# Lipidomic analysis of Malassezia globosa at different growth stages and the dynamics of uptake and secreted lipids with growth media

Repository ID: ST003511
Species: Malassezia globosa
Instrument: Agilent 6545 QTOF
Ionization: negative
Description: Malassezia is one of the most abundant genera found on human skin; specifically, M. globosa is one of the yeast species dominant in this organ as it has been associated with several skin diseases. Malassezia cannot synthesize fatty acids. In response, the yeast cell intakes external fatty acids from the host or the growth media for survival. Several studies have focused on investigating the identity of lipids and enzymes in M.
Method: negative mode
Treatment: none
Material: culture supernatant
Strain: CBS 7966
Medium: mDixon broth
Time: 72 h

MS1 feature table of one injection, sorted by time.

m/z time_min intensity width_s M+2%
1823.428 24.16 1.3e3 9 -
274.060 24.17 1.7e3 7 -
275.056 24.18 2.0e3 9 -
201.056 24.18 1.6e3 5 -
373.065 24.18 1.2e3 6 -
1890.417 24.18 1.2e3 4 54
235.006 24.18 1.1e3 2 -
199.061 24.18 1.0e3 4 -
217.053 24.18 2.0e3 5 -
1827.428 24.18 1.9e3 11 -
428.272 24.18 1.7e3 25 -
203.001 24.18 1.6e3 5 -
430.272 24.18 1.6e3 26 -
276.057 24.18 1.5e3 4 -
530.469 24.18 1.5e3 4 -
1676.391 24.18 1.5e3 9 -
1987.447 24.18 1.4e3 4 70
374.110 24.18 1.3e3 3 -
1602.374 24.18 1.2e3 9 -
445.086 24.18 1.2e3 3 -
1954.983 24.18 1.0e3 33 -
317.106 24.18 9.7e2 3 -
132.995 24.18 9.3e2 5 -
289.109 24.19 1.6e3 3 -
261.004 24.19 1.4e3 10 -
117.000 24.19 1.4e3 5 -
156.014 24.19 1.4e3 7 -
202.019 24.19 1.3e3 10 -
404.103 24.19 1.2e3 5 -
164.004 24.19 9.8e2 8 -
289.058 24.19 2.5e3 5 -
133.010 24.19 2.0e3 7 -
1678.392 24.19 1.7e3 9 -
173.061 24.19 1.7e3 5 -
305.104 24.19 1.5e3 3 -
299.046 24.19 1.5e3 7 -
713.575 24.19 1.1e3 4 -
383.319 24.19 1.0e3 15 -
162.007 24.19 1.0e3 7 -
230.052 24.19 9.5e2 3 -
147.064 24.19 9.5e2 2 -
224.029 24.20 2.3e3 9 -
190.004 24.20 1.5e3 4 -
200.059 24.20 1.4e3 6 -
203.017 24.20 1.4e3 6 -
216.055 24.20 1.1e3 9 -
265.052 24.20 2.3e3 5 -
104.021 24.20 2.1e3 6 -
529.319 24.20 1.0e3 8 -
1824.431 24.21 1.6e3 14 -
260.008 24.21 1.1e3 4 -
1752.411 24.21 1.7e3 33 -
1828.429 24.21 1.6e3 9 -
415.308 24.22 2.2e3 2 -
165.001 24.22 1.8e3 7 -
399.294 24.22 1.3e3 13 -
543.300 24.23 1.2e3 4 -
1972.452 24.23 9.3e2 5 -
1676.400 24.24 1.2e3 5 -
161.005 24.24 1.0e3 13 -
263.058 24.24 9.5e2 8 -
755.533 24.24 1.0e3 21 -
136.862 24.24 9.9e2 4 -
557.368 24.25 1.2e3 14 -
558.315 24.25 9.9e2 10 -
462.331 24.25 9.5e2 26 -
326.189 24.25 1.6e3 12 -
463.323 24.25 1.2e3 8 -
166.043 24.25 9.3e2 6 -
313.218 24.26 1.5e3 10 -
503.321 24.26 1.2e3 3 -
473.364 24.26 9.2e2 5 -
418.326 24.27 2.2e3 10 -
257.937 24.27 1.0e3 24 -
431.301 24.28 1.2e3 9 -
573.310 24.28 9.3e2 8 -
129.004 24.28 9.2e2 3 -
769.621 24.29 1.6e3 9 -
136.891 24.29 1.2e3 7 -
557.351 24.29 9.3e2 8 -
455.284 24.29 9.2e2 5 -
142.925 24.30 1.1e3 11 -
444.321 24.30 1.7e3 12 -
414.311 24.30 1.6e3 12 -
488.368 24.30 1.3e3 13 -
502.365 24.30 1.3e3 12 -
572.312 24.30 1.1e3 3 -
475.313 24.30 9.2e2 6 -
429.304 24.31 2.1e3 10 -
530.321 24.31 1.3e3 9 -
501.307 24.31 1.1e3 6 -
335.012 24.31 9.8e2 9 -
297.245 24.31 9.8e2 3 -
559.315 24.31 9.2e2 6 -
500.365 24.32 2.3e3 9 -
412.312 24.33 1.6e3 10 -
756.627 24.33 1.3e3 8 -
503.323 24.33 1.2e3 7 -
1530.353 24.33 1.1e3 12 -
517.320 24.33 1.2e3 12 -
